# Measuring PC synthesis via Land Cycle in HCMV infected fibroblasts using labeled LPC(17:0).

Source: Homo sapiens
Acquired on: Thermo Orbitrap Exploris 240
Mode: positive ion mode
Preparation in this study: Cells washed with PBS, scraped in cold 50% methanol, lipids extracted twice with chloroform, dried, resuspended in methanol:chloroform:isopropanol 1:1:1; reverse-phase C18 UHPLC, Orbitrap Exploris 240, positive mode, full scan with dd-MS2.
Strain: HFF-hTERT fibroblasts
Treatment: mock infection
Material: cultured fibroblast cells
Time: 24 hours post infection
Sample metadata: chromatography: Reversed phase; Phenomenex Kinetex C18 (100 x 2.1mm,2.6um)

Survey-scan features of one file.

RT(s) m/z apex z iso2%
433 822.5852 1.8e5 - -
433 896.6206 1.5e5 - -
433 460.3052 9.4e4 - -
433 377.1958 8.5e4 - -
433 740.5605 7.3e4 - -
434 299.0616 5.3e5 - -
434 848.5373 5.2e5 1 -
434 810.5009 4.5e5 1 -
434 415.0366 3.1e5 - -
434 832.2395 2.1e5 - -
434 901.5759 1.8e5 - -
434 792.4901 1.7e5 - -
434 562.4099 1.7e5 - -
435 834.5222 4.7e5 1 -
435 772.5740 4.6e5 - -
435 796.5245 2.7e5 - -
435 908.6368 2.5e5 - -
435 809.5749 2.2e5 - -
435 619.5656 1.8e5 - -
435 777.6059 1.5e5 - -
435 550.3525 1.4e5 - -
435 442.2280 1.3e5 - -
435 462.2656 8.1e4 - -
436 728.6033 4.8e5 - -
436 1252.8328 2.1e5 - -
436 838.5085 1.4e5 - -
437 498.3919 3.5e5 - -
437 906.6181 2.7e5 - -
437 854.5655 1.9e5 - -
437 765.6060 5.6e5 1 -
437 722.6153 4.2e5 - -
437 788.6032 3.9e5 - -
437 1106.7554 3.8e5 1 -
437 843.6288 1.8e5 - -
437 762.5939 1.8e5 - -
437 419.2427 1.7e5 - -
437 544.4569 1.2e5 - -
438 764.5577 4.3e5 1 -
438 837.6148 4.0e5 1 -
438 674.5116 3.5e5 - -
